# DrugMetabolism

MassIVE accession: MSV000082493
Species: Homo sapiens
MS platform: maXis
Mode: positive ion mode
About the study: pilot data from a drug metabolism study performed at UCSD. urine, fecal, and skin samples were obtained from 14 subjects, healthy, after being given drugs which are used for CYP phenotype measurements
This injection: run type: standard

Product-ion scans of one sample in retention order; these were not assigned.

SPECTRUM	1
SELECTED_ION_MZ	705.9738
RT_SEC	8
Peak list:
83.024; 34 / 643.943; 49 / 644.010; 999 / 645.014; 206 /
646.015; 32 / 705.978; 108
//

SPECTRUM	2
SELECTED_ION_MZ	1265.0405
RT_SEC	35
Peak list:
309.969; 59 / 644.012; 999 / 645.008; 277 / 645.052; 59 /
645.110; 75 / 836.113; 78 / 931.366; 107 / 934.632; 70 /
976.334; 107 / 1000.733; 62 / 1131.621; 67 / 1162.227; 97 /
1191.162; 81 / 1196.503; 51
//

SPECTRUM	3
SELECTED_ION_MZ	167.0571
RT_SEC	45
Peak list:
84.931; 44 / 84.958; 307 / 113.100; 59 / 125.984; 154 /
143.998; 45 / 144.036; 34 / 167.058; 999
//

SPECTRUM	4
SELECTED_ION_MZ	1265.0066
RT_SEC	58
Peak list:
641.995; 49 / 643.933; 59 / 644.008; 999 / 645.021; 224 /
646.008; 120 / 724.815; 54 / 828.132; 58 / 933.293; 56 /
942.963; 70 / 1077.003; 51 / 1178.013; 47 / 1183.655; 70 /
1198.527; 40 / 1242.095; 49
//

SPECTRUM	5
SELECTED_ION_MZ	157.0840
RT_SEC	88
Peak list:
134.943; 101 / 138.933; 55 / 157.085; 999
//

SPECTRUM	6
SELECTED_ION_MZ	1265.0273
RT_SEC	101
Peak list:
643.872; 31 / 644.009; 999 / 645.022; 188 / 646.019; 116 /
925.238; 45 / 1052.932; 44 / 1157.400; 31 / 1167.528; 34
//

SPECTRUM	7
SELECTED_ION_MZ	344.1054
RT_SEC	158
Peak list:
149.071; 114 / 151.896; 81 / 168.027; 98 / 186.918; 71 /
262.934; 71 / 271.107; 73 / 272.992; 71 / 276.898; 117 /
298.984; 49 / 303.043; 87 / 312.141; 71 / 326.345; 68 /
342.108; 68 / 344.109; 999
//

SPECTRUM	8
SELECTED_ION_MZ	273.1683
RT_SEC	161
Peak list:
173.092; 59 / 182.988; 93 / 211.960; 72 / 243.052; 52 /
273.166; 999
//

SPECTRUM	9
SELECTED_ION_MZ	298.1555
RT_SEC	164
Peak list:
80.045; 100 / 151.099; 146 / 154.944; 70 / 176.085; 70 /
176.946; 79 / 209.111; 82 / 227.010; 91 / 235.980; 125 /
268.110; 182 / 271.125; 319 / 283.127; 88 / 284.139; 185 /
286.150; 783 / 298.159; 999
//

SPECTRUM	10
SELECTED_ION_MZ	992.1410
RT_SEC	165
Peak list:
190.085; 162 / 220.041; 86 / 221.031; 43 / 353.115; 36 /
370.114; 64 / 371.122; 999 / 372.127; 147 / 373.136; 41
//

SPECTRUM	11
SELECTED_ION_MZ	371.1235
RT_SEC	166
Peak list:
188.067; 45 / 190.084; 999 / 192.090; 50 / 192.842; 45 /
198.976; 63 / 204.028; 258 / 205.039; 72 / 208.099; 89 /
220.040; 351 / 221.030; 661 / 222.034; 147 / 353.114; 326 /
369.207; 46 / 371.123; 967
//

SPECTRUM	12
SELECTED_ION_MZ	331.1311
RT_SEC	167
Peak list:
120.083; 17 / 149.060; 14 / 150.092; 30 / 180.043; 25 /
182.064; 56 / 258.129; 56 / 273.158; 28 / 282.117; 16 /
283.127; 49 / 285.158; 15 / 298.149; 37 / 299.155; 19 /
316.109; 32 / 331.131; 999
//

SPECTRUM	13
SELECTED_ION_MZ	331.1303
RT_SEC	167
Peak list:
134.063; 9 / 150.092; 30 / 152.090; 10 / 180.047; 16 /
272.150; 16 / 273.088; 9 / 273.154; 13 / 283.127; 39 /
298.150; 25 / 300.077; 10 / 301.080; 12 / 316.111; 38 /
319.946; 10 / 331.130; 999
//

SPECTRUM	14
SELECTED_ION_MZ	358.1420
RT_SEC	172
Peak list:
98.983; 58 / 152.095; 173 / 241.025; 60 / 255.001; 54 /
272.171; 55 / 283.131; 94 / 285.140; 360 / 286.146; 152 /
300.136; 55 / 300.168; 248 / 301.167; 121 / 302.143; 52 /
327.793; 49 / 358.141; 999
//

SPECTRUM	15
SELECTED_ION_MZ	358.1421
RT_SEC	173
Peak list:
84.959; 30 / 121.087; 29 / 151.087; 36 / 152.087; 68 /
189.007; 28 / 197.073; 25 / 227.135; 25 / 285.143; 330 /
286.108; 26 / 297.019; 34 / 299.161; 101 / 300.163; 249 /
301.172; 53 / 358.145; 999
//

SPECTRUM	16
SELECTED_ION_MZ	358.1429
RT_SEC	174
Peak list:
149.086; 34 / 150.091; 40 / 152.088; 94 / 165.096; 41 /
223.032; 34 / 267.272; 35 / 271.119; 49 / 283.128; 35 /
284.136; 32 / 285.139; 173 / 293.898; 50 / 294.948; 42 /
300.166; 322 / 358.142; 999
//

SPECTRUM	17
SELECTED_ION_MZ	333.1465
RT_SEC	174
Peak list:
91.050; 20 / 150.091; 134 / 151.103; 59 / 152.090; 140 /
169.805; 20 / 182.066; 212 / 184.061; 48 / 204.170; 21 /
240.113; 19 / 250.940; 20 / 300.165; 81 / 310.687; 20 /
331.131; 210 / 333.147; 999
//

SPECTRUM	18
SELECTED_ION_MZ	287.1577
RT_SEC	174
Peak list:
84.021; 29 / 136.077; 26 / 144.994; 41 / 155.102; 26 /
201.016; 26 / 205.185; 29 / 257.100; 22 / 266.936; 32 /
270.134; 36 / 272.093; 23 / 272.133; 102 / 285.083; 21 /
285.279; 33 / 287.159; 999
//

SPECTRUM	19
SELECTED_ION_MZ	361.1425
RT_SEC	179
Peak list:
149.018; 84 / 214.899; 99 / 252.121; 76 / 256.105; 76 /
284.078; 79 / 285.089; 117 / 298.114; 101 / 299.122; 489 /
313.132; 172 / 315.158; 89 / 316.316; 79 / 329.116; 279 /
331.128; 86 / 361.137; 999
//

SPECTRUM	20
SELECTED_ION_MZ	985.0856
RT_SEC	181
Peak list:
334.062; 75 / 336.041; 67 / 337.144; 57 / 364.064; 999 /
364.440; 64 / 365.065; 95 / 366.057; 118 / 367.061; 54 /
382.074; 84 / 490.830; 65 / 558.654; 67 / 566.984; 80 /
644.017; 407 / 854.708; 76
//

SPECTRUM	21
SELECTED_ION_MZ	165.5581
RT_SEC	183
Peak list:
84.958; 999 / 125.060; 701 / 125.990; 471 / 136.077; 240 /
148.077; 375 / 148.116; 154
//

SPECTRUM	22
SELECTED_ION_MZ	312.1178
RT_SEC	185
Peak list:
82.943; 95 / 187.015; 100 / 192.843; 63 / 194.863; 58 /
208.936; 74 / 226.977; 44 / 229.056; 63 / 230.065; 130 /
231.064; 60 / 235.073; 42 / 256.048; 60 / 259.999; 93 /
277.156; 186 / 312.122; 999
//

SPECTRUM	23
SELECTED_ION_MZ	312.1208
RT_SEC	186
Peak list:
99.980; 30 / 190.848; 28 / 195.097; 49 / 225.933; 23 /
244.090; 27 / 254.014; 29 / 269.083; 29 / 271.095; 30 /
273.087; 26 / 277.048; 28 / 277.150; 103 / 290.140; 26 /
310.232; 40 / 312.120; 999
//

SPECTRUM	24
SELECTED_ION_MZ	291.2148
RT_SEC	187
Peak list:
128.950; 110 / 153.007; 92 / 171.015; 83 / 182.024; 85 /
194.041; 63 / 213.131; 134 / 215.143; 63 / 216.161; 114 /
229.159; 99 / 233.106; 69 / 248.954; 96 / 273.209; 63 /
274.212; 81 / 291.215; 999
//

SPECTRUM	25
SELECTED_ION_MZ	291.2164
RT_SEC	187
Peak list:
121.996; 129 / 158.986; 73 / 160.079; 97 / 171.014; 94 /
200.014; 89 / 206.149; 134 / 213.123; 100 / 266.959; 76 /
269.033; 94 / 274.211; 81 / 275.223; 144 / 280.986; 87 /
284.967; 123 / 291.214; 999
//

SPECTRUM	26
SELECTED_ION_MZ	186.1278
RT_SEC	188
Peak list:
84.958; 76 / 93.038; 101 / 105.934; 96 / 127.092; 144 /
128.098; 106 / 138.937; 83 / 145.105; 83 / 145.928; 83 /
146.104; 68 / 161.973; 106 / 163.003; 101 / 163.114; 999 /
181.123; 71 / 186.128; 101
//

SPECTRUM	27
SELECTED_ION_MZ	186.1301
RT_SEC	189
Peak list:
75.025; 133 / 89.037; 50 / 103.055; 52 / 121.066; 58 /
129.093; 67 / 145.103; 317 / 145.929; 58 / 146.106; 45 /
163.093; 41 / 163.116; 999 / 164.122; 131 / 181.013; 52 /
181.124; 297 / 186.131; 195
//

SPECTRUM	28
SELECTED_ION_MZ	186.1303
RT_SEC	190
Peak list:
84.960; 93 / 89.043; 87 / 101.980; 81 / 127.093; 597 /
135.086; 111 / 144.992; 171 / 145.105; 687 / 161.968; 93 /
163.002; 90 / 163.116; 999 / 164.115; 90 / 165.120; 252 /
181.126; 75 / 186.131; 519
//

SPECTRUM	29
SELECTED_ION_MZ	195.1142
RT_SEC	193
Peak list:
84.025; 89 / 116.999; 119 / 121.042; 86 / 125.029; 65 /
136.046; 98 / 141.972; 92 / 144.993; 202 / 152.950; 202 /
171.071; 152 / 192.112; 158 / 195.114; 999
//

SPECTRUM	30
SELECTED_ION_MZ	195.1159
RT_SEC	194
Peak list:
98.985; 23 / 131.844; 65 / 135.042; 61 / 137.068; 59 /
152.973; 38 / 156.162; 26 / 159.015; 29 / 160.043; 25 /
177.031; 30 / 182.080; 38 / 183.039; 31 / 195.114; 999
//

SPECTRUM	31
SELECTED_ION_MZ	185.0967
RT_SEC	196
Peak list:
75.023; 89 / 89.041; 89 / 95.017; 178 / 101.948; 62 /
103.055; 51 / 121.060; 97 / 127.092; 475 / 143.996; 116 /
144.961; 84 / 145.104; 548 / 162.985; 89 / 163.115; 999 /
181.126; 251
//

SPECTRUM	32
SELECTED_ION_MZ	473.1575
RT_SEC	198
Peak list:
168.085; 66 / 178.084; 85 / 200.105; 70 / 233.041; 97 /
245.100; 68 / 253.024; 74 / 281.134; 89 / 314.937; 70 /
341.139; 74 / 357.939; 87 / 415.442; 70 / 430.992; 68 /
440.168; 126 / 473.159; 999
//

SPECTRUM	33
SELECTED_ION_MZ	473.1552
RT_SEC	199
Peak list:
82.943; 67 / 178.078; 60 / 226.962; 75 / 272.842; 65 /
295.914; 65 / 299.169; 62 / 306.081; 96 / 373.138; 62 /
374.238; 67 / 381.160; 122 / 406.843; 60 / 423.168; 69 /
455.142; 89 / 473.160; 999
//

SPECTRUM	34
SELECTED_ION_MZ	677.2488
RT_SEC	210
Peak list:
152.091; 65 / 165.098; 58 / 285.142; 136 / 299.152; 104 /
300.171; 338 / 330.122; 62 / 331.131; 999 / 332.133; 87 /
363.227; 65 / 364.114; 136 / 368.907; 67 / 527.342; 69 /
579.392; 67 / 677.239; 106
//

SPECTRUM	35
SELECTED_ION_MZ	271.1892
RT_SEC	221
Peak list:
82.944; 189 / 97.063; 160 / 155.144; 95 / 172.978; 219 /
190.848; 189 / 205.135; 177 / 230.250; 272 / 247.021; 165 /
248.987; 183 / 271.189; 999
//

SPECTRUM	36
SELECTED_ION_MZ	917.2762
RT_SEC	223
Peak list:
220.934; 69 / 296.257; 999 / 296.298; 87 / 297.260; 198 /
436.849; 87 / 470.799; 79 / 500.697; 74 / 582.667; 97 /
698.669; 77 / 722.566; 102 / 748.089; 72 / 815.614; 99 /
856.439; 84 / 858.999; 87
//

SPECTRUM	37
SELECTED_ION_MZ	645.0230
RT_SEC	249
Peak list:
98.993; 999 / 180.960; 409 / 201.926; 772 / 330.838; 567 /
336.876; 567 / 428.238; 363 / 428.870; 681 / 444.779; 386 /
492.788; 409 / 607.012; 545 / 641.342; 817
//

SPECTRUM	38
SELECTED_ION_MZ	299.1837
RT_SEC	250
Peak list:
82.942; 36 / 105.034; 39 / 152.151; 55 / 194.902; 33 /
228.877; 46 / 260.892; 39 / 267.124; 64 / 282.268; 34 /
299.184; 999
//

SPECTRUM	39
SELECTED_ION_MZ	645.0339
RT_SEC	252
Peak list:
317.174; 692 / 328.930; 692 / 330.119; 666 / 335.233; 666 /
456.127; 948 / 518.677; 692 / 522.831; 692 / 523.070; 820 /
523.753; 692 / 530.175; 846 / 535.346; 666 / 589.024; 666 /
590.053; 692 / 641.322; 999
//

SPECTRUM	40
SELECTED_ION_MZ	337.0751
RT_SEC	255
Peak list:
80.945; 115 / 130.995; 55 / 158.964; 44 / 204.932; 59 /
247.874; 48 / 250.954; 44 / 275.095; 64 / 291.206; 37 /
293.923; 96 / 294.872; 60 / 337.080; 999
//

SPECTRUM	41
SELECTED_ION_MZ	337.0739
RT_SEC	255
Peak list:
82.944; 999 / 123.081; 476 / 158.130; 444 / 177.935; 650 /
180.894; 428 / 214.126; 650 / 247.809; 301 / 261.979; 444 /
276.863; 301 / 319.663; 301 / 335.112; 365 / 335.221; 396
//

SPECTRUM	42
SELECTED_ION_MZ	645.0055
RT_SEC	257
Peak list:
136.045; 722 / 197.083; 777 / 288.921; 777 / 290.906; 472 /
302.820; 999 / 330.122; 694 / 332.897; 777 / 342.808; 750 /
360.980; 555 / 425.280; 888 / 500.918; 916 / 512.809; 694 /
522.703; 944 / 641.914; 500
//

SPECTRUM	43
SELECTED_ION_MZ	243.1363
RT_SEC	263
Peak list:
83.021; 109 / 148.088; 93 / 211.063; 67 / 225.181; 103 /
243.137; 999
//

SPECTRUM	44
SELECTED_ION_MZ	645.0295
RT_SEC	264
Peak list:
354.867; 972 / 373.006; 810 / 397.772; 648 / 408.837; 756 /
437.844; 540 / 469.912; 594 / 471.680; 999 / 486.770; 486 /
494.667; 729 / 497.860; 702 / 518.900; 513 / 580.054; 729 /
622.166; 621 / 642.659; 702
//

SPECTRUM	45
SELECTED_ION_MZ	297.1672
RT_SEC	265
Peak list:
95.089; 202 / 156.863; 133 / 184.883; 139 / 186.221; 225 /
222.199; 185 / 232.994; 254 / 280.935; 214 / 295.003; 225 /
297.171; 999
//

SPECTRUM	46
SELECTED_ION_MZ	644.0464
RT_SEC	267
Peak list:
234.945; 559 / 259.902; 419 / 285.124; 600 / 338.946; 440 /
372.825; 559 / 437.202; 500 / 448.853; 999 / 503.150; 539 /
504.789; 819 / 564.969; 479 / 567.084; 479 / 581.727; 440 /
600.984; 579 / 641.324; 440
//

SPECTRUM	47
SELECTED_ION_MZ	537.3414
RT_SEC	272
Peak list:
82.940; 95 / 199.094; 107 / 199.950; 78 / 261.826; 69 /
324.798; 95 / 350.800; 66 / 356.908; 107 / 379.714; 89 /
433.045; 72 / 478.892; 98 / 484.021; 95 / 495.100; 89 /
535.428; 72 / 537.344; 999
//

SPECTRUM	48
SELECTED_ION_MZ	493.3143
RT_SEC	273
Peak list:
200.987; 80 / 230.997; 90 / 316.191; 58 / 361.243; 78 /
365.270; 56 / 368.809; 56 / 392.836; 68 / 457.810; 56 /
462.700; 39 / 478.828; 56 / 490.276; 44 / 493.313; 999
//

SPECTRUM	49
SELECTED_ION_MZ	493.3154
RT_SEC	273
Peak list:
85.062; 60 / 90.977; 139 / 219.136; 76 / 234.928; 56 /
277.228; 54 / 332.794; 38 / 367.197; 63 / 370.902; 72 /
379.152; 63 / 389.766; 45 / 439.019; 85 / 449.807; 36 /
459.809; 56 / 493.316; 999
//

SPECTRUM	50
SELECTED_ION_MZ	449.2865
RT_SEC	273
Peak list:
138.901; 98 / 254.978; 104 / 312.851; 79 / 319.191; 86 /
328.892; 89 / 329.148; 70 / 344.828; 61 / 429.127; 92 /
447.187; 64 / 449.286; 999
//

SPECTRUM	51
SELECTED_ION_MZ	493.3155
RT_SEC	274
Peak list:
137.004; 83 / 206.911; 98 / 214.916; 77 / 331.767; 61 /
358.794; 64 / 358.882; 77 / 373.929; 129 / 389.868; 77 /
417.156; 95 / 430.753; 92 / 432.856; 70 / 435.302; 83 /
444.261; 98 / 493.315; 999
//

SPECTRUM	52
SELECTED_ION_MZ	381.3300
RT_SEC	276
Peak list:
196.007; 50 / 206.955; 75 / 280.112; 105 / 319.224; 58 /
349.283; 77 / 364.277; 75 / 381.332; 999
//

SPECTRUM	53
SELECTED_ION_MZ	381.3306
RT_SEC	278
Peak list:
123.041; 105 / 136.046; 54 / 205.010; 118 / 222.906; 95 /
295.231; 100 / 321.975; 54 / 348.302; 74 / 354.880; 108 /
360.999; 87 / 379.081; 54 / 381.327; 999
//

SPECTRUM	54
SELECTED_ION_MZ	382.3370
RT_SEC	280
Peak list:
128.955; 690 / 250.865; 690 / 301.073; 761 / 325.806; 571 /
330.990; 690 / 338.265; 404 / 339.006; 404 / 339.968; 619 /
342.244; 571 / 357.129; 547 / 364.313; 999 / 365.292; 428 /
374.385; 642 / 380.238; 500
//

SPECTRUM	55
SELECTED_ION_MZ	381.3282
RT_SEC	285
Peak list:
111.036; 125 / 140.048; 85 / 161.126; 85 / 196.836; 79 /
327.368; 143 / 331.122; 61 / 347.294; 49 / 366.307; 104 /
381.329; 999
//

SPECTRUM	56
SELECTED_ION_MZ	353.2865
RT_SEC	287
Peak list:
99.062; 143 / 101.043; 267 / 147.081; 101 / 202.942; 81 /
235.027; 113 / 255.205; 86 / 283.081; 86 / 295.281; 91 /
312.207; 151 / 313.295; 211 / 317.129; 81 / 331.304; 999 /
332.299; 131 / 349.334; 101
//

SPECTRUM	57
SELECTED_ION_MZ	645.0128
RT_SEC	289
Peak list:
121.012; 652 / 178.039; 632 / 204.936; 815 / 264.936; 897 /
336.940; 571 / 409.848; 591 / 519.723; 509 / 553.694; 652 /
571.898; 530 / 582.717; 999 / 589.111; 591 / 606.128; 836 /
628.238; 571 / 645.015; 937
//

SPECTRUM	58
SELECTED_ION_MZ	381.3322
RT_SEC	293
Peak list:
80.947; 45 / 145.043; 47 / 315.188; 32 / 316.841; 41 /
321.223; 31 / 327.175; 33 / 363.317; 92 / 381.329; 999
//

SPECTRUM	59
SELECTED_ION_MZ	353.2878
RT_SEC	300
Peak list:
77.004; 509 / 85.099; 127 / 86.105; 153 / 89.041; 209 /
99.060; 176 / 113.077; 411 / 131.089; 229 / 297.287; 134 /
313.290; 581 / 314.299; 170 / 331.303; 999 / 332.297; 170 /
349.319; 153 / 353.291; 405
//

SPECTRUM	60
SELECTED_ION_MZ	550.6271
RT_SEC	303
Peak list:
109.990; 77 / 190.923; 69 / 197.229; 90 / 276.924; 96 /
343.210; 82 / 354.752; 135 / 430.959; 98 / 437.219; 74 /
483.164; 80 / 490.825; 74 / 510.026; 69 / 510.620; 74 /
523.325; 66 / 550.629; 999
//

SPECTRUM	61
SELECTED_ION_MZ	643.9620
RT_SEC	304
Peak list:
121.015; 612 / 171.016; 714 / 270.884; 734 / 293.064; 694 /
321.178; 734 / 409.308; 632 / 455.296; 694 / 506.039; 734 /
508.725; 999 / 529.663; 591 / 569.080; 632 / 584.131; 612 /
627.717; 632 / 640.593; 591
//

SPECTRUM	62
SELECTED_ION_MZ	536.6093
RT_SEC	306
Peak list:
148.033; 104 / 208.146; 73 / 246.110; 90 / 255.169; 102 /
282.281; 104 / 297.848; 73 / 346.953; 73 / 363.179; 79 /
365.230; 79 / 399.925; 82 / 415.760; 119 / 437.239; 68 /
515.453; 99 / 536.611; 999
//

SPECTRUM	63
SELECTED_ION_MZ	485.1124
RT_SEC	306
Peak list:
192.889; 24 / 233.999; 23 / 245.728; 28 / 248.870; 31 /
271.066; 21 / 305.065; 23 / 312.769; 19 / 353.284; 26 /
369.287; 20 / 369.893; 23 / 431.676; 17 / 441.285; 24 /
482.277; 26 / 485.116; 999
//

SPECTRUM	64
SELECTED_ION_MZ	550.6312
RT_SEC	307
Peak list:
135.000; 73 / 184.889; 70 / 196.868; 65 / 200.852; 65 /
218.911; 70 / 283.281; 53 / 312.148; 55 / 315.186; 70 /
370.047; 63 / 370.719; 120 / 377.010; 53 / 462.654; 70 /
471.177; 73 / 550.627; 999
//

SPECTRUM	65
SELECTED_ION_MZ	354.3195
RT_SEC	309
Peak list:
97.103; 207 / 99.063; 108 / 103.057; 105 / 131.088; 519 /
198.161; 118 / 229.210; 156 / 295.290; 194 / 313.293; 232 /
331.304; 999 / 332.309; 369 / 338.336; 124 / 352.195; 111 /
352.338; 111 / 354.317; 490
//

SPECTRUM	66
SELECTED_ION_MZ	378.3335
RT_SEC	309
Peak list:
80.946; 456 / 175.151; 432 / 363.329; 308 / 378.333; 999
//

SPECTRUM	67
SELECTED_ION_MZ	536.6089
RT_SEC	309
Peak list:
80.946; 58 / 207.078; 66 / 224.026; 60 / 275.894; 66 /
282.274; 117 / 334.856; 85 / 350.777; 75 / 381.796; 91 /
399.174; 56 / 401.158; 54 / 407.217; 72 / 452.946; 72 /
514.716; 64 / 536.614; 999
//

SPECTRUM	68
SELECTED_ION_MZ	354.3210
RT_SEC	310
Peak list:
75.022; 160 / 77.005; 112 / 96.014; 105 / 117.073; 122 /
131.090; 112 / 147.082; 117 / 295.285; 314 / 313.289; 360 /
331.305; 999 / 332.303; 323 / 333.310; 158 / 338.338; 173 /
350.321; 136 / 354.320; 537
//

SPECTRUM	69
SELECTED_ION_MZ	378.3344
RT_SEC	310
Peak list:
137.006; 132 / 145.042; 161 / 242.848; 132 / 337.168; 107 /
363.236; 141 / 363.327; 97 / 378.337; 999
//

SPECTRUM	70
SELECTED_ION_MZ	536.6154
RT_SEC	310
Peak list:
80.946; 271 / 190.039; 90 / 214.901; 99 / 284.333; 124 /
286.902; 73 / 302.983; 104 / 358.781; 90 / 380.884; 90 /
432.236; 82 / 476.676; 79 / 494.206; 121 / 512.220; 99 /
522.239; 104 / 536.611; 999
//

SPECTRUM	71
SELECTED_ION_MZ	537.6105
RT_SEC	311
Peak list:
132.985; 124 / 282.282; 119 / 335.088; 119 / 356.828; 109 /
360.774; 109 / 398.902; 119 / 436.950; 76 / 473.354; 90 /
490.785; 100 / 535.351; 100 / 537.617; 999
//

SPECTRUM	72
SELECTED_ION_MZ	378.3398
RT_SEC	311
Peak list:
198.859; 549 / 259.053; 516 / 338.232; 416 / 363.320; 999 /
365.314; 616 / 376.323; 549
//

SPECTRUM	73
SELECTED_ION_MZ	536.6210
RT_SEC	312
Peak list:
82.942; 856 / 107.967; 785 / 148.938; 642 / 206.897; 856 /
244.849; 761 / 259.137; 999 / 264.936; 666 / 266.998; 761 /
317.797; 594 / 355.091; 571 / 475.813; 594 / 494.896; 809 /
507.204; 642 / 533.394; 571
//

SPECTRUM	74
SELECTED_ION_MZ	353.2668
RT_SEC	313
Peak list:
77.006; 55 / 81.068; 61 / 97.102; 83 / 101.043; 85 /
113.076; 86 / 131.089; 75 / 147.082; 118 / 233.201; 56 /
313.299; 223 / 314.287; 56 / 330.778; 79 / 331.304; 999 /
332.307; 404 / 353.272; 967
//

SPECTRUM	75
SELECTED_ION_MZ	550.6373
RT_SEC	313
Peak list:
80.946; 555 / 208.980; 698 / 266.838; 460 / 353.267; 840 /
354.264; 634 / 359.242; 507 / 373.183; 523 / 420.773; 539 /
466.116; 571 / 487.139; 444 / 489.190; 999 / 519.026; 587 /
547.380; 444 / 547.482; 507
//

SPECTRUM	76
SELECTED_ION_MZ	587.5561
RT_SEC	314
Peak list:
196.870; 82 / 202.900; 78 / 254.286; 94 / 353.224; 46 /
371.658; 100 / 384.857; 52 / 447.096; 58 / 492.714; 72 /
520.131; 60 / 558.021; 52 / 584.299; 54 / 585.622; 98 /
586.044; 82 / 587.553; 999
//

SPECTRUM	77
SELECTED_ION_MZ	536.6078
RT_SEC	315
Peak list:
165.166; 69 / 180.896; 60 / 282.285; 52 / 284.328; 66 /
295.200; 43 / 343.781; 43 / 353.883; 48 / 358.791; 85 /
359.296; 73 / 368.778; 62 / 376.875; 89 / 442.135; 69 /
518.437; 43 / 536.609; 999
//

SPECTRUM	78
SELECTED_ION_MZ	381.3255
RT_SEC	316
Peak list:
198.865; 19 / 219.090; 32 / 229.988; 26 / 292.903; 40 /
304.228; 21 / 328.987; 31 / 341.324; 34 / 342.901; 15 /
347.283; 31 / 355.307; 27 / 360.247; 46 / 363.298; 21 /
379.802; 30 / 381.329; 999
//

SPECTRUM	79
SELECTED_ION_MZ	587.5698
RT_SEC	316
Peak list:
125.057; 697 / 230.981; 604 / 254.876; 697 / 275.178; 999 /
299.915; 929 / 309.773; 604 / 311.940; 929 / 312.922; 558 /
337.168; 674 / 403.259; 674 / 443.951; 674 / 473.309; 650 /
524.397; 859 / 538.321; 604
//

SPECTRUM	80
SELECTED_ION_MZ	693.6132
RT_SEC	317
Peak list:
184.894; 74 / 208.887; 93 / 278.963; 76 / 283.145; 79 /
355.282; 74 / 420.107; 96 / 449.214; 136 / 452.189; 76 /
618.499; 136 / 675.611; 108 / 676.612; 125 / 690.315; 130 /
691.371; 105 / 693.616; 999
//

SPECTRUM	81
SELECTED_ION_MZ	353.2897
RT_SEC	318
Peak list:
77.000; 85 / 107.051; 128 / 113.072; 91 / 117.069; 59 /
131.088; 128 / 149.097; 59 / 158.964; 64 / 295.272; 82 /
301.257; 80 / 313.294; 402 / 331.304; 999 / 332.309; 144 /
349.062; 58 / 349.319; 116
//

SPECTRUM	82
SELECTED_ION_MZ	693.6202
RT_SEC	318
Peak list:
82.942; 68 / 184.890; 73 / 293.862; 97 / 348.930; 79 /
367.260; 68 / 415.241; 68 / 431.899; 115 / 450.720; 81 /
456.691; 87 / 676.611; 170 / 677.582; 110 / 691.068; 81 /
691.913; 68 / 693.616; 999
//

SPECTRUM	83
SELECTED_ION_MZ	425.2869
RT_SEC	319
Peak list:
175.042; 100 / 198.860; 68 / 258.800; 68 / 274.218; 50 /
301.013; 97 / 311.296; 178 / 315.118; 68 / 362.989; 55 /
387.227; 107 / 391.261; 142 / 405.383; 55 / 421.734; 55 /
423.782; 89 / 425.289; 999
//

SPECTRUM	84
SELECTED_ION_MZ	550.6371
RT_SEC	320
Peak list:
140.066; 38 / 140.901; 34 / 236.910; 35 / 306.176; 44 /
311.191; 47 / 396.906; 48 / 410.324; 34 / 437.192; 60 /
511.131; 42 / 547.259; 40 / 547.440; 34 / 547.503; 47 /
548.227; 40 / 550.630; 999
//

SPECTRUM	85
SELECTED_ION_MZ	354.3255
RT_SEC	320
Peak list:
77.004; 120 / 113.079; 122 / 114.082; 87 / 117.072; 107 /
118.072; 195 / 131.089; 284 / 147.082; 74 / 295.283; 174 /
313.291; 578 / 314.304; 159 / 331.301; 999 / 332.303; 371 /
333.302; 135 / 349.318; 250
//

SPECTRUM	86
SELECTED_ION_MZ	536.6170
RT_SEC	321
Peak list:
147.007; 72 / 237.184; 67 / 251.118; 87 / 251.183; 78 /
266.995; 107 / 281.306; 81 / 282.273; 67 / 282.296; 74 /
283.135; 76 / 456.676; 67 / 494.226; 69 / 514.989; 69 /
534.407; 69 / 536.619; 999
//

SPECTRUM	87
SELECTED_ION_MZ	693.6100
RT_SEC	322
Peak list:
200.863; 57 / 311.295; 60 / 333.011; 57 / 334.801; 77 /
363.694; 70 / 443.737; 62 / 526.413; 138 / 530.709; 53 /
568.121; 75 / 675.615; 119 / 675.662; 85 / 676.478; 60 /
677.618; 53 / 693.610; 999
//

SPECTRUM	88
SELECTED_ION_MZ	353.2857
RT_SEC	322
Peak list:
89.044; 69 / 95.017; 78 / 103.059; 109 / 131.090; 79 /
139.151; 109 / 295.289; 81 / 313.295; 271 / 315.296; 71 /
331.270; 90 / 331.304; 999 / 332.317; 166 / 333.323; 117 /
349.316; 104 / 353.282; 204
//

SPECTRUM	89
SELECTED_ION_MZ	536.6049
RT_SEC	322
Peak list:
158.964; 860 / 193.045; 805 / 219.025; 833 / 219.098; 638 /
282.273; 943 / 307.107; 527 / 377.791; 860 / 380.831; 999 /
466.079; 971 / 473.250; 500 / 478.876; 916 / 515.902; 777 /
519.979; 833 / 534.561; 583
//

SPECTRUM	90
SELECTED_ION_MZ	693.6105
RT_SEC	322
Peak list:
186.894; 70 / 216.918; 70 / 423.029; 96 / 439.321; 117 /
515.234; 74 / 526.404; 70 / 545.145; 74 / 587.095; 76 /
599.007; 72 / 632.279; 86 / 675.608; 155 / 676.587; 96 /
691.468; 131 / 693.614; 999
//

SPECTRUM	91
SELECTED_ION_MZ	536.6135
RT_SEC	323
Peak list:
198.863; 64 / 200.957; 64 / 253.103; 66 / 342.259; 61 /
347.051; 59 / 366.751; 54 / 470.772; 75 / 476.370; 64 /
494.218; 59 / 494.901; 56 / 497.296; 85 / 533.384; 63 /
534.428; 80 / 536.615; 999
//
